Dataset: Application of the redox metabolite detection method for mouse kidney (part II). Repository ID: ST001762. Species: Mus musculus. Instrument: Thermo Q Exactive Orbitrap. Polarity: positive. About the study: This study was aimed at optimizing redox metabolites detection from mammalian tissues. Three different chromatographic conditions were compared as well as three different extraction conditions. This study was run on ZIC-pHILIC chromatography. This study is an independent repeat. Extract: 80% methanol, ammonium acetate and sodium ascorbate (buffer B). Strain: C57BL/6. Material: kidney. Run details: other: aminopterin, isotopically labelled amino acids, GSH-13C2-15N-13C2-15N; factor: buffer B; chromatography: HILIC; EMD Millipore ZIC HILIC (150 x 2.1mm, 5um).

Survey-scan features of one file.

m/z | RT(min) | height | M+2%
74.096 | 0.11 | 9.2e7 | -
124.087 | 0.11 | 1.5e6 | -
74.096 | 0.21 | 8.2e7 | -
124.087 | 0.24 | 2.5e6 | -
74.096 | 0.56 | 5.7e7 | -
74.096 | 0.79 | 4.5e7 | -
74.096 | 0.94 | 3.5e7 | -
74.096 | 0.99 | 3.3e7 | -
124.087 | 1.11 | 1.2e6 | -
74.096 | 1.19 | 2.9e7 | -
74.096 | 1.21 | 2.9e7 | -
74.096 | 1.26 | 2.8e7 | -
74.096 | 1.39 | 2.5e7 | -
74.096 | 1.44 | 2.7e7 | -
74.096 | 1.69 | 2.1e7 | -
912.574 | 1.71 | 2.8e6 | -
812.543 | 1.74 | 9.4e6 | 11
385.273 | 1.74 | 6.0e6 | -
884.543 | 1.74 | 5.5e6 | -
577.519 | 1.74 | 5.2e6 | 9
836.544 | 1.74 | 4.5e6 | -
808.513 | 1.74 | 2.4e6 | -
627.534 | 1.74 | 2.3e6 | -
904.590 | 1.74 | 2.0e6 | 29
337.273 | 1.74 | 1.6e6 | -
887.562 | 1.74 | 1.6e6 | 28
810.527 | 1.74 | 1.6e6 | -
784.513 | 1.76 | 3.7e6 | 12
89.616 | 1.76 | 3.2e6 | -
88.063 | 1.76 | 2.7e6 | -
536.504 | 1.76 | 1.3e6 | -
764.522 | 1.79 | 4.5e6 | -
748.527 | 1.79 | 2.7e6 | -
740.522 | 1.81 | 5.5e6 | 21
766.536 | 1.81 | 4.9e6 | -
768.553 | 1.81 | 4.3e6 | 17
790.537 | 1.81 | 3.5e6 | -
724.528 | 1.81 | 2.2e6 | 16
774.542 | 1.81 | 2.2e6 | -
772.527 | 1.81 | 1.6e6 | -
864.589 | 1.81 | 1.4e6 | -
806.569 | 1.83 | 2.7e8 | 24
792.589 | 1.83 | 2.4e8 | 15
782.569 | 1.83 | 9.2e7 | -
818.605 | 1.83 | 2.8e7 | 21
810.599 | 1.83 | 2.4e7 | 18
834.599 | 1.83 | 2.2e7 | -
786.600 | 1.83 | 1.9e7 | 22
790.574 | 1.83 | 1.5e7 | -
816.589 | 1.83 | 1.5e7 | -
832.584 | 1.83 | 1.5e7 | -
830.569 | 1.83 | 1.4e7 | -
89.618 | 1.83 | 8.5e6 | -
89.617 | 1.83 | 8.3e6 | -
778.574 | 1.83 | 6.8e6 | 8
766.570 | 1.83 | 6.5e6 | -
804.554 | 1.83 | 6.5e6 | -
756.553 | 1.83 | 5.4e6 | -
814.574 | 1.83 | 4.2e6 | -
89.730 | 1.83 | 4.1e6 | -
89.728 | 1.83 | 3.7e6 | -
854.568 | 1.83 | 3.7e6 | -
88.176 | 1.83 | 3.6e6 | -
88.175 | 1.83 | 3.5e6 | -
86.952 | 1.83 | 2.8e6 | -
86.950 | 1.83 | 2.5e6 | -
828.552 | 1.83 | 1.6e6 | -
87.063 | 1.83 | 1.4e6 | -
878.568 | 1.83 | 1.2e6 | -
776.556 | 1.83 | 1.1e6 | -
746.568 | 1.83 | 1.1e6 | -
89.842 | 1.83 | 1.1e6 | -
758.569 | 1.86 | 7.4e7 | -
764.558 | 1.86 | 1.6e7 | -
780.553 | 1.86 | 1.0e7 | -
768.589 | 1.86 | 8.5e6 | 17
88.065 | 1.86 | 7.7e6 | -
732.553 | 1.86 | 7.3e6 | -
88.064 | 1.86 | 6.8e6 | -
744.589 | 1.86 | 3.7e6 | -
84.285 | 1.86 | 2.3e6 | -
84.283 | 1.86 | 2.0e6 | -
87.061 | 1.86 | 1.2e6 | -
84.396 | 1.86 | 1.1e6 | -
760.584 | 1.88 | 3.7e7 | 13
706.538 | 1.88 | 2.1e6 | 13
720.589 | 1.88 | 1.3e6 | -
718.574 | 1.88 | 1.3e6 | -
734.569 | 1.91 | 2.9e7 | -
746.605 | 1.91 | 3.3e6 | -
393.285 | 1.93 | 9.1e6 | 4
421.317 | 1.93 | 2.6e6 | -
376.259 | 1.95 | 2.0e6 | -
689.559 | 1.95 | 1.1e6 | -
701.559 | 1.98 | 2.4e7 | -
304.175 | 1.98 | 3.7e6 | -
811.665 | 1.98 | 1.4e6 | -
332.207 | 1.98 | 1.2e6 | -
703.574 | 2.00 | 4.7e7 | 12
449.346 | 2.00 | 5.2e6 | -
583.324 | 2.00 | 2.4e6 | -
601.334 | 2.00 | 1.7e6 | -
78.174 | 2.00 | 1.4e6 | -
456.405 | 2.00 | 1.2e6 | -
526.313 | 2.00 | 1.2e6 | -
78.173 | 2.00 | 1.1e6 | -
526.293 | 2.03 | 9.0e6 | -
454.389 | 2.03 | 4.4e6 | -
452.373 | 2.03 | 3.1e6 | -
552.403 | 2.03 | 1.7e6 | -
472.342 | 2.03 | 1.5e6 | -
476.373 | 2.03 | 1.2e6 | -
568.340 | 2.05 | 1.6e7 | 7
428.373 | 2.05 | 1.3e7 | 5
546.355 | 2.05 | 3.3e6 | -
450.358 | 2.05 | 3.2e6 | -
550.387 | 2.05 | 1.2e6 | -
621.303 | 2.05 | 1.2e6 | -
184.073 | 2.05 | 1.2e6 | -
524.371 | 2.08 | 1.1e8 | 6
522.356 | 2.08 | 3.0e7 | -
426.357 | 2.08 | 2.5e7 | -
424.342 | 2.08 | 1.8e7 | -
448.342 | 2.08 | 1.5e7 | -
544.340 | 2.08 | 1.4e7 | -
502.293 | 2.08 | 3.9e6 | -
331.204 | 2.08 | 2.8e6 | -
480.308 | 2.08 | 1.9e6 | -
191.164 | 2.08 | 1.7e6 | -
446.326 | 2.08 | 1.7e6 | -
542.323 | 2.08 | 1.2e6 | -
422.326 | 2.08 | 1.2e6 | -
480.345 | 2.08 | 1.1e6 | -
496.339 | 2.10 | 1.9e8 | 5
400.342 | 2.10 | 4.3e7 | 4
520.340 | 2.10 | 4.0e7 | -
398.326 | 2.10 | 6.2e6 | -
510.355 | 2.10 | 3.9e6 | -
482.324 | 2.10 | 3.9e6 | -
454.293 | 2.10 | 3.8e6 | -
538.386 | 2.10 | 1.4e6 | -
613.351 | 2.10 | 1.3e6 | -
113.060 | 2.10 | 1.3e6 | -
219.122 | 2.10 | 1.2e6 | -
478.292 | 2.10 | 1.2e6 | -
238.089 | 2.12 | 1.5e7 | -
482.360 | 2.12 | 8.8e6 | -
238.076 | 2.12 | 2.3e6 | -
508.376 | 2.12 | 1.9e6 | -
238.115 | 2.15 | 6.9e6 | -
240.083 | 2.15 | 5.0e6 | -
518.322 | 2.15 | 2.5e6 | -
396.311 | 2.15 | 1.5e6 | -
125.015 | 2.17 | 2.9e7 | -
220.088 | 2.17 | 6.3e6 | 26
241.094 | 2.17 | 2.9e6 | -
204.105 | 2.17 | 1.8e6 | -
152.026 | 2.17 | 1.2e6 | -
210.057 | 2.17 | 1.2e6 | -
238.099 | 2.20 | 2.6e9 | 33
239.097 | 2.20 | 1.2e7 | -
372.311 | 2.20 | 5.4e6 | -
438.298 | 2.20 | 1.4e6 | -
499.348 | 2.20 | 1.4e6 | -
165.010 | 2.20 | 1.3e6 | -
239.997 | 2.20 | 1.3e6 | -
151.031 | 2.20 | 1.2e6 | -
179.062 | 2.22 | 1.0e7 | -
115.054 | 2.22 | 2.3e6 | -
494.324 | 2.22 | 2.1e6 | -
163.031 | 2.22 | 1.7e6 | -
235.090 | 2.22 | 1.6e6 | -
239.113 | 2.22 | 1.6e6 | -
166.042 | 2.22 | 1.2e6 | -
244.190 | 2.22 | 1.1e6 | -
125.015 | 2.25 | 2.9e7 | -
127.012 | 2.25 | 9.6e6 | -
238.194 | 2.25 | 2.7e6 | -
116.062 | 2.25 | 1.9e6 | -
240.086 | 2.27 | 4.6e6 | -
181.059 | 2.27 | 3.8e6 | -
238.079 | 2.27 | 2.9e6 | -
370.295 | 2.27 | 1.9e6 | -
238.072 | 2.27 | 1.3e6 | -
343.295 | 2.29 | 2.6e6 | -
180.065 | 2.29 | 1.3e6 | -
416.337 | 2.29 | 1.2e6 | -
207.057 | 2.32 | 2.5e7 | 33
344.279 | 2.32 | 2.0e6 | -
224.083 | 2.34 | 2.3e8 | 32
135.101 | 2.37 | 4.4e6 | -
230.066 | 2.37 | 1.5e6 | -
254.094 | 2.39 | 3.5e7 | 32
218.066 | 2.39 | 3.4e6 | -
281.134 | 2.39 | 1.6e6 | -
218.138 | 2.39 | 1.2e6 | -
188.074 | 2.42 | 1.0e7 | -
316.248 | 2.42 | 2.6e6 | -
174.112 | 2.42 | 1.4e6 | -
430.126 | 2.44 | 4.5e6 | 29
400.152 | 2.44 | 3.4e6 | 31
239.148 | 2.47 | 2.9e6 | -
192.159 | 2.47 | 2.3e6 | -
231.170 | 2.47 | 1.7e6 | -
206.081 | 2.47 | 1.7e6 | -
203.055 | 2.47 | 1.6e6 | -
256.175 | 2.47 | 1.6e6 | -
131.049 | 2.47 | 1.5e6 | -
216.123 | 2.47 | 1.4e6 | -
619.164 | 2.47 | 1.3e6 | -
242.065 | 2.47 | 1.2e6 | -
288.216 | 2.49 | 5.1e6 | -
414.131 | 2.49 | 1.8e6 | -
287.232 | 2.49 | 1.3e6 | -
74.096 | 2.51 | 1.5e7 | -
221.122 | 2.51 | 2.0e6 | -
240.078 | 2.54 | 1.8e7 | 34
226.099 | 2.54 | 1.9e6 | -
195.123 | 2.59 | 9.7e6 | -
237.105 | 2.59 | 7.2e6 | -
240.180 | 2.59 | 1.1e6 | -
221.110 | 2.61 | 5.8e8 | 4
222.109 | 2.64 | 3.4e6 | -
74.096 | 2.71 | 1.6e7 | -
224.077 | 2.71 | 1.4e6 | -
194.081 | 2.74 | 2.1e6 | -
252.107 | 2.76 | 2.0e6 | -
162.058 | 2.76 | 1.6e6 | -
127.050 | 2.86 | 1.2e6 | -
151.096 | 2.88 | 9.6e6 | -
168.123 | 2.88 | 4.1e6 | -
295.168 | 2.88 | 1.3e6 | -
260.185 | 2.93 | 5.7e6 | -
316.212 | 2.96 | 3.6e6 | -
400.116 | 2.96 | 2.1e6 | -
180.065 | 2.98 | 1.2e6 | -
366.212 | 3.06 | 1.3e6 | -
430.126 | 3.08 | 3.2e6 | -
74.096 | 3.10 | 1.4e7 | -
155.081 | 3.18 | 1.4e6 | -
205.064 | 3.20 | 1.6e6 | -
124.052 | 3.20 | 1.3e6 | -
123.055 | 3.23 | 1.9e8 | -
148.043 | 3.23 | 1.0e7 | 5
153.066 | 3.25 | 6.3e6 | -
130.086 | 3.25 | 1.2e6 | -
170.092 | 3.28 | 1.1e6 | -
176.037 | 3.30 | 2.0e6 | -
226.143 | 3.30 | 1.3e6 | -
192.086 | 3.33 | 1.6e6 | -
250.093 | 3.38 | 2.9e7 | -
246.170 | 3.40 | 1.1e7 | 1
233.092 | 3.40 | 1.5e6 | -
278.149 | 3.40 | 1.3e6 | -
139.050 | 3.50 | 1.7e6 | -
121.040 | 3.52 | 1.2e6 | -
271.074 | 3.55 | 2.7e6 | 4
300.091 | 3.55 | 1.7e6 | -
354.156 | 3.57 | 3.2e6 | -
185.092 | 3.65 | 1.3e7 | 1
239.175 | 3.65 | 1.6e6 | -
74.096 | 3.70 | 9.7e6 | -
207.074 | 3.70 | 1.2e6 | -
74.096 | 3.77 | 1.0e7 | -
113.071 | 3.79 | 5.8e6 | -
232.154 | 3.89 | 4.7e7 | 1
150.112 | 3.92 | 1.4e6 | -
190.107 | 3.99 | 1.3e6 | -
172.097 | 4.02 | 1.9e6 | -
191.048 | 4.09 | 2.7e7 | 5
134.027 | 4.16 | 2.1e7 | -
88.022 | 4.16 | 2.1e6 | -
136.023 | 4.16 | 1.5e6 | -
276.180 | 4.16 | 1.2e6 | -
217.118 | 4.19 | 2.3e6 | -
136.062 | 4.24 | 5.6e6 | -
242.099 | 4.24 | 1.8e6 | -
74.096 | 4.26 | 9.2e6 | -
220.118 | 4.29 | 3.6e7 | 1
257.113 | 4.31 | 5.1e6 | 1
171.076 | 4.36 | 1.2e6 | -
144.982 | 4.39 | 1.3e6 | -
220.027 | 4.44 | 2.1e6 | -
139.050 | 4.46 | 1.7e6 | -
136.062 | 4.54 | 5.2e7 | -
144.982 | 4.54 | 1.3e6 | -
74.096 | 4.59 | 8.5e6 | -
166.086 | 4.64 | 1.4e7 | -
206.048 | 4.64 | 3.3e6 | 5
217.082 | 4.64 | 3.3e6 | -
245.059 | 4.64 | 2.7e6 | -
158.118 | 4.66 | 2.5e6 | -
74.097 | 4.68 | 8.3e6 | -
144.982 | 4.68 | 1.3e6 | -
219.142 | 4.71 | 2.8e6 | -
188.038 | 4.71 | 2.8e6 | -
158.118 | 4.73 | 1.0e7 | -
114.066 | 4.76 | 1.9e7 | 1
166.086 | 4.78 | 4.4e7 | -
218.139 | 4.78 | 2.7e7 | -
137.046 | 4.78 | 1.3e6 | -
141.066 | 4.83 | 2.2e6 | -
226.082 | 4.83 | 1.1e6 | -
74.096 | 4.86 | 7.1e6 | -
113.035 | 4.86 | 4.1e6 | -
212.095 | 4.86 | 2.9e6 | 6
245.077 | 4.86 | 2.2e6 | -
74.096 | 4.88 | 7.3e6 | -
267.058 | 4.91 | 2.1e6 | -
166.086 | 4.93 | 5.8e7 | -
120.081 | 4.93 | 1.7e7 | -
176.113 | 4.93 | 4.9e6 | -
129.105 | 4.93 | 1.2e6 | -
158.118 | 4.96 | 3.3e7 | -
208.100 | 4.98 | 1.4e6 | -
302.124 | 5.01 | 4.7e6 | -
229.154 | 5.03 | 1.4e6 | -
137.040 | 5.08 | 2.6e6 | -
159.028 | 5.10 | 1.6e7 | -
360.201 | 5.10 | 1.2e6 | -
138.043 | 5.15 | 5.8e6 | -
137.046 | 5.18 | 4.1e8 | -
182.104 | 5.18 | 2.4e7 | -
74.096 | 5.20 | 9.1e6 | -
273.084 | 5.20 | 5.8e6 | -
362.086 | 5.20 | 1.3e6 | -
137.050 | 5.23 | 1.7e6 | -
137.040 | 5.25 | 3.0e6 | -
295.066 | 5.32 | 2.4e7 | 1
175.002 | 5.32 | 1.2e7 | 7
311.040 | 5.37 | 1.9e6 | -
74.096 | 5.42 | 8.1e6 | -
159.028 | 5.45 | 2.5e7 | -
688.156 | 5.45 | 2.2e6 | 9
74.097 | 5.47 | 7.4e6 | -
268.140 | 5.47 | 5.3e6 | -
121.072 | 5.50 | 5.3e6 | -
262.165 | 5.54 | 1.2e7 | 1
271.140 | 5.54 | 2.7e6 | -
144.102 | 5.57 | 7.0e7 | -
217.068 | 5.59 | 1.9e6 | -
212.113 | 5.59 | 1.2e6 | -
132.102 | 5.62 | 4.4e7 | -
86.096 | 5.62 | 6.9e6 | -
139.119 | 5.62 | 2.4e6 | -
298.114 | 5.62 | 1.1e6 | -
116.071 | 5.64 | 3.3e6 | -
407.185 | 5.64 | 2.6e6 | 7
427.108 | 5.64 | 2.4e6 | -
219.170 | 5.64 | 1.4e6 | -
259.103 | 5.64 | 1.2e6 | -
76.076 | 5.67 | 1.7e6 | -
184.058 | 5.69 | 1.7e6 | -
198.087 | 5.74 | 1.9e6 | -
204.111 | 5.74 | 1.5e6 | -
307.044 | 5.77 | 1.2e7 | 7
219.097 | 5.77 | 1.4e6 | -
162.076 | 5.79 | 2.0e8 | 1
291.070 | 5.79 | 2.1e7 | 2
130.050 | 5.79 | 1.5e7 | -
145.049 | 5.79 | 5.3e6 | -
119.090 | 5.79 | 3.2e6 | -
116.071 | 5.82 | 6.9e6 | -
84.044 | 5.82 | 2.1e6 | -
430.157 | 5.84 | 1.2e7 | 3
575.125 | 5.84 | 4.6e6 | -
202.119 | 5.84 | 1.1e6 | -
137.050 | 5.84 | 1.1e6 | -
137.051 | 5.86 | 1.6e6 | -
204.131 | 5.86 | 1.2e6 | -
138.043 | 5.89 | 3.1e6 | -
193.155 | 5.89 | 3.0e6 | -
204.123 | 5.91 | 3.5e8 | 1
137.046 | 5.91 | 2.0e8 | -
269.088 | 5.91 | 1.2e8 | 2
559.151 | 5.91 | 1.6e7 | 5
314.145 | 5.91 | 1.3e7 | -
130.086 | 5.91 | 1.5e6 | -
85.028 | 5.91 | 1.2e6 | -
118.081 | 5.94 | 3.9e6 | -
118.078 | 5.94 | 2.0e6 | -
400.182 | 5.94 | 1.1e6 | -
576.128 | 5.94 | 1.1e6 | -
537.169 | 5.96 | 7.7e6 | 6
359.103 | 5.99 | 5.0e6 | -
270.085 | 5.99 | 1.2e6 | -
118.086 | 6.01 | 1.1e9 | -
321.202 | 6.01 | 4.6e6 | -
118.082 | 6.06 | 8.6e6 | 5
118.086 | 6.11 | 1.3e9 | -
119.089 | 6.11 | 7.3e7 | -
235.165 | 6.11 | 4.2e7 | -
257.147 | 6.11 | 2.4e6 | -
473.178 | 6.11 | 2.4e6 | -
152.054 | 6.11 | 1.1e6 | -
118.090 | 6.16 | 6.1e6 | 104
118.121 | 6.16 | 2.8e6 | -
118.093 | 6.16 | 2.0e6 | -
118.051 | 6.16 | 1.5e6 | -
151.062 | 6.16 | 1.3e6 | -
